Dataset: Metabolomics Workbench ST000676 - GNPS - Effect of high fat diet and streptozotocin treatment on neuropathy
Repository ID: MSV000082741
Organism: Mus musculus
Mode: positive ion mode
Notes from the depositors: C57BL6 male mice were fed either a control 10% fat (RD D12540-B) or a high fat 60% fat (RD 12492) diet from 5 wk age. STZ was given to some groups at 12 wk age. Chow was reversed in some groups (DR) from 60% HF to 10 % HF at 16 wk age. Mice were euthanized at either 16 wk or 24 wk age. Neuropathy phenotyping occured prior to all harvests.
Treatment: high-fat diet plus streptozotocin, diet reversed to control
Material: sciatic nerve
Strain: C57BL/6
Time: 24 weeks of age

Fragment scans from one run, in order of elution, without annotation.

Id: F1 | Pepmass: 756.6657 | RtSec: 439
| peak_mz | norm. int. |
| :-: | :-: |
| 264.2678 | 242 |
| 282.2794 | 28 |
| 558.5596 | 144 |
| 560.5759 | 21 |
| 576.5714 | 444 |
| 587.5378 | 39 |
| 594.5823 | 80 |
| 738.6241 | 999 |
END

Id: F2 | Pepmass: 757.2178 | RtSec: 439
| peak_mz | norm. int. |
| :-: | :-: |
| 252.2680 | 25 |
| 264.2668 | 489 |
| 265.2722 | 65 |
| 282.2734 | 45 |
| 546.5685 | 42 |
| 558.5592 | 119 |
| 559.5567 | 51 |
| 560.5688 | 22 |
| 576.5725 | 448 |
| 577.5749 | 269 |
| 594.5809 | 59 |
| 595.5765 | 25 |
| 738.6226 | 999 |
| 739.6254 | 848 |
END

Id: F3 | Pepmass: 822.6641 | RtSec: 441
| peak_mz | norm. int. |
| :-: | :-: |
| 184.0719 | 999 |
| 185.0758 | 51 |
| 681.5779 | 991 |
| 763.6122 | 71 |
| 764.6091 | 532 |
END

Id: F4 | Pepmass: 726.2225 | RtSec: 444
| peak_mz | norm. int. |
| :-: | :-: |
| 135.1144 | 29 |
| 290.2785 | 57 |
| 292.2959 | 43 |
| 337.2682 | 135 |
| 337.2845 | 69 |
| 339.2902 | 999 |
| 364.2580 | 48 |
| 388.2599 | 385 |
| 388.2902 | 50 |
| 390.2715 | 253 |
| 392.2831 | 133 |
| 462.3080 | 104 |
| 585.5101 | 51 |
| 585.5297 | 249 |
| 585.5519 | 20 |
END

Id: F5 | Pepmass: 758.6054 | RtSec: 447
| peak_mz | norm. int. |
| :-: | :-: |
| 184.0735 | 148 |
| 264.2678 | 36 |
| 265.2732 | 38 |
| 266.2755 | 14 |
| 313.2739 | 11 |
| 339.2913 | 15 |
| 501.3428 | 7 |
| 559.5580 | 11 |
| 560.5685 | 30 |
| 576.5746 | 14 |
| 577.5740 | 36 |
| 578.5798 | 158 |
| 596.5961 | 100 |
| 617.5535 | 25 |
| 738.6237 | 8 |
| 739.6191 | 9 |
| 740.6321 | 344 |
| 758.6083 | 999 |
END

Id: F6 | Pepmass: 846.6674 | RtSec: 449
| peak_mz | norm. int. |
| :-: | :-: |
| 184.0731 | 96 |
| 661.6129 | 616 |
| 788.6169 | 999 |
END

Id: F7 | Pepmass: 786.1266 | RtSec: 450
| peak_mz | norm. int. |
| :-: | :-: |
| 124.9995 | 34 |
| 184.0738 | 999 |
| 185.0777 | 35 |
| 262.2538 | 22 |
| 264.2683 | 47 |
| 576.5649 | 24 |
| 588.5725 | 147 |
| 605.5974 | 71 |
| 606.5848 | 164 |
| 767.6443 | 146 |
| 768.6309 | 586 |
END

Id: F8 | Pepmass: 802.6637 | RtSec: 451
| peak_mz | norm. int. |
| :-: | :-: |
| 184.0718 | 27 |
| 604.5984 | 37 |
| 620.5955 | 64 |
| 621.6002 | 152 |
| 622.6027 | 500 |
| 638.6114 | 93 |
| 639.6127 | 240 |
| 640.6148 | 800 |
| 659.5982 | 25 |
| 784.6599 | 48 |
| 802.6642 | 999 |
END

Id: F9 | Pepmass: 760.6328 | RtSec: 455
| peak_mz | norm. int. |
| :-: | :-: |
| 124.9988 | 28 |
| 184.0728 | 999 |
| 185.0748 | 24 |
| 313.2733 | 145 |
| 339.2879 | 99 |
| 563.5392 | 358 |
| 578.5875 | 43 |
| 579.5908 | 85 |
| 580.5927 | 248 |
| 581.5503 | 275 |
| 596.5942 | 78 |
| 597.6014 | 169 |
| 598.6030 | 431 |
| 605.5485 | 89 |
| 619.5624 | 27 |
| 758.1567 | 54 |
END

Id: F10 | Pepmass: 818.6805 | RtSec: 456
| peak_mz | norm. int. |
| :-: | :-: |
| 184.0720 | 92 |
| 620.5967 | 70 |
| 621.5958 | 288 |
| 633.5798 | 999 |
| 638.6056 | 175 |
| 639.6099 | 655 |
| 656.6221 | 99 |
| 760.5864 | 456 |
| 783.6565 | 44 |
| 801.6630 | 802 |
END

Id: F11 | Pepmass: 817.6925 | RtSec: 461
| peak_mz | norm. int. |
| :-: | :-: |
| 184.0727 | 402 |
| 185.0756 | 152 |
| 186.0775 | 123 |
| 187.0787 | 21 |
| 264.2668 | 68 |
| 339.2862 | 32 |
| 589.5740 | 21 |
| 590.5909 | 47 |
| 602.5882 | 217 |
| 620.5936 | 436 |
| 632.5652 | 28 |
| 638.6031 | 235 |
| 730.5748 | 106 |
| 759.6218 | 26 |
| 761.5892 | 79 |
| 782.6524 | 999 |
| 800.6561 | 892 |
| 813.6702 | 41 |
END

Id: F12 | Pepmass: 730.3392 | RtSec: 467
| peak_mz | norm. int. |
| :-: | :-: |
| 121.1013 | 33 |
| 135.1169 | 42 |
| 247.2428 | 46 |
| 265.2527 | 81 |
| 289.2893 | 34 |
| 294.3163 | 115 |
| 307.3005 | 187 |
| 308.2962 | 53 |
| 338.2158 | 32 |
| 339.2894 | 840 |
| 392.2923 | 999 |
| 448.3190 | 37 |
| 462.2987 | 270 |
| 466.3296 | 91 |
| 571.5466 | 49 |
| 589.5556 | 821 |
| 712.5661 | 181 |
| 728.2475 | 59 |
END

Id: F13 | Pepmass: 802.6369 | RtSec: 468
| peak_mz | norm. int. |
| :-: | :-: |
| 184.0730 | 162 |
| 264.2681 | 27 |
| 265.2711 | 26 |
| 592.5936 | 16 |
| 602.5869 | 15 |
| 603.5885 | 34 |
| 604.5948 | 105 |
| 606.6102 | 10 |
| 620.6013 | 19 |
| 621.5974 | 45 |
| 622.6047 | 129 |
| 640.6192 | 28 |
| 783.6524 | 12 |
| 784.6591 | 435 |
| 802.6420 | 999 |
END

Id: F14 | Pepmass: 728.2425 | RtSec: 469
| peak_mz | norm. int. |
| :-: | :-: |
| 135.1188 | 28 |
| 287.2734 | 22 |
| 292.3040 | 74 |
| 305.2831 | 27 |
| 337.2758 | 36 |
| 339.2898 | 999 |
| 390.2745 | 506 |
| 392.2796 | 22 |
| 462.3066 | 116 |
| 587.5349 | 364 |
| 710.5856 | 30 |
| 726.2240 | 40 |
END

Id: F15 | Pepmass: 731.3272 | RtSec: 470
| peak_mz | norm. int. |
| :-: | :-: |
| 265.2520 | 27 |
| 294.3154 | 53 |
| 295.3188 | 34 |
| 307.3003 | 63 |
| 308.3017 | 65 |
| 339.2896 | 999 |
| 340.2934 | 782 |
| 392.2929 | 637 |
| 393.2964 | 517 |
| 462.2979 | 80 |
| 463.3019 | 87 |
| 466.3276 | 22 |
| 467.3318 | 22 |
| 589.5548 | 110 |
| 590.5588 | 538 |
| 713.5660 | 87 |
| 729.2465 | 32 |
END

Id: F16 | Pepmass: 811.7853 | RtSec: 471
| peak_mz | norm. int. |
| :-: | :-: |
| 184.0731 | 29 |
| 264.2682 | 140 |
| 265.2715 | 95 |
| 601.6057 | 24 |
| 612.6060 | 27 |
| 613.6107 | 146 |
| 615.6243 | 25 |
| 630.6170 | 84 |
| 631.6212 | 446 |
| 649.6306 | 75 |
| 793.6735 | 999 |
END

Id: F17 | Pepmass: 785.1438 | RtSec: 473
| peak_mz | norm. int. |
| :-: | :-: |
| 252.2677 | 32 |
| 264.2683 | 409 |
| 265.2716 | 24 |
| 282.2787 | 43 |
| 574.5929 | 27 |
| 586.5919 | 167 |
| 587.5963 | 31 |
| 588.6089 | 30 |
| 604.6029 | 534 |
| 605.6071 | 116 |
| 622.6127 | 72 |
| 623.6184 | 22 |
| 766.6560 | 999 |
| 767.6592 | 325 |
END

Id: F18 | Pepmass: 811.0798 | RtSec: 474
| peak_mz | norm. int. |
| :-: | :-: |
| 252.2684 | 59 |
| 264.2679 | 292 |
| 265.2704 | 21 |
| 282.2790 | 78 |
| 600.6083 | 69 |
| 612.6069 | 370 |
| 613.6129 | 29 |
| 614.6229 | 77 |
| 630.6170 | 881 |
| 631.6266 | 91 |
| 648.6285 | 146 |
| 792.6699 | 999 |
| 793.6730 | 186 |
END

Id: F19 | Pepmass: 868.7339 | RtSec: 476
| peak_mz | norm. int. |
| :-: | :-: |
| 59.0627 | 32 |
| 184.0726 | 9 |
| 264.2678 | 28 |
| 612.6045 | 34 |
| 630.6180 | 136 |
| 648.6281 | 22 |
| 792.6717 | 310 |
| 810.6810 | 98 |
| 865.9622 | 12 |
| 868.7332 | 999 |
END

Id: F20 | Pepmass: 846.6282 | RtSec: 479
| peak_mz | norm. int. |
| :-: | :-: |
| 184.0729 | 73 |
| 649.6344 | 56 |
| 661.6123 | 999 |
| 666.6356 | 30 |
| 667.6414 | 153 |
| 788.6180 | 768 |
| 829.6939 | 242 |
| 846.6306 | 939 |
END

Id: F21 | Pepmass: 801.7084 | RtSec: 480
| peak_mz | norm. int. |
| :-: | :-: |
| 184.0726 | 278 |
| 659.5967 | 86 |
| 660.6003 | 999 |
| 783.6556 | 47 |
END

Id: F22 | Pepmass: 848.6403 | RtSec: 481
| peak_mz | norm. int. |
| :-: | :-: |
| 184.0724 | 68 |
| 661.6076 | 15 |
| 662.6215 | 24 |
| 663.6156 | 169 |
| 668.6441 | 14 |
| 669.6415 | 13 |
| 707.6004 | 82 |
| 790.6296 | 666 |
| 831.7055 | 34 |
| 848.6436 | 999 |
END

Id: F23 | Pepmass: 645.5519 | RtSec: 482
| peak_mz | norm. int. |
| :-: | :-: |
| 133.1031 | 8 |
| 171.1154 | 13 |
| 187.1530 | 6 |
| 189.1616 | 13 |
| 203.1789 | 29 |
| 259.2442 | 12 |
| 269.2255 | 40 |
| 287.2388 | 105 |
| 341.3040 | 172 |
| 361.2710 | 50 |
| 362.2832 | 23 |
| 387.2904 | 8 |
| 395.3207 | 14 |
| 627.5142 | 16 |
| 627.5380 | 23 |
| 627.5597 | 9 |
| 643.4778 | 7 |
| 645.5435 | 999 |
END

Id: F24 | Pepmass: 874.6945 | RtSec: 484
| peak_mz | norm. int. |
| :-: | :-: |
| 184.0727 | 87 |
| 689.6430 | 674 |
| 816.6484 | 999 |
END

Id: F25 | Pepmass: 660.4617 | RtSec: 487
| peak_mz | norm. int. |
| :-: | :-: |
| 135.1142 | 55 |
| 250.2563 | 93 |
| 262.2537 | 677 |
| 264.2637 | 55 |
| 276.2657 | 101 |
| 278.2844 | 102 |
| 290.2808 | 258 |
| 297.2846 | 105 |
| 403.2795 | 249 |
| 625.5544 | 51 |
| 630.6140 | 255 |
| 642.5898 | 364 |
| 642.6203 | 999 |
| 643.5236 | 155 |
| 643.5806 | 138 |
END

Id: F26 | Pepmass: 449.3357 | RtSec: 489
| peak_mz | norm. int. |
| :-: | :-: |
| 59.0628 | 999 |
| 59.0834 | 54 |
| 368.3414 | 406 |
END

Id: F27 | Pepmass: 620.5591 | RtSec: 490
| peak_mz | norm. int. |
| :-: | :-: |
| 250.2524 | 34 |
| 252.2710 | 28 |
| 254.2742 | 22 |
| 262.2503 | 272 |
| 264.2652 | 264 |
| 265.2709 | 311 |
| 266.2776 | 116 |
| 280.2621 | 75 |
| 337.2787 | 52 |
| 339.2859 | 255 |
| 363.2902 | 21 |
| 584.5597 | 26 |
| 584.5894 | 65 |
| 590.6332 | 66 |
| 602.5869 | 999 |
| 603.5284 | 110 |
| 618.6194 | 27 |
| 620.5554 | 94 |
END

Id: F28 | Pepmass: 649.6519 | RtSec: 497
| peak_mz | norm. int. |
| :-: | :-: |
| 252.2691 | 101 |
| 253.2724 | 72 |
| 264.2678 | 502 |
| 265.2712 | 389 |
| 282.2800 | 80 |
| 283.2812 | 45 |
| 384.3809 | 29 |
| 385.3887 | 28 |
| 619.6203 | 290 |
| 631.5466 | 20 |
| 631.6208 | 999 |
END

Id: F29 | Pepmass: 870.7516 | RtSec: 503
| peak_mz | norm. int. |
| :-: | :-: |
| 59.0628 | 38 |
| 184.0726 | 32 |
| 264.2679 | 37 |
| 614.6233 | 39 |
| 632.6334 | 159 |
| 650.6412 | 28 |
| 794.6855 | 378 |
| 812.6971 | 116 |
| 867.9639 | 16 |
| 870.7441 | 999 |
END

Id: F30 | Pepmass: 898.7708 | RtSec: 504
| peak_mz | norm. int. |
| :-: | :-: |
| 86.0715 | 11 |
| 184.0732 | 27 |
| 599.5073 | 23 |
| 601.5048 | 14 |
| 601.5297 | 11 |
| 660.6606 | 19 |
| 689.6630 | 9 |
| 713.6360 | 110 |
| 713.6661 | 26 |
| 779.5995 | 18 |
| 797.6816 | 12 |
| 815.7071 | 59 |
| 821.6999 | 17 |
| 821.7347 | 8 |
| 822.6768 | 20 |
| 822.7141 | 62 |
| 838.6845 | 249 |
| 898.7646 | 999 |
END
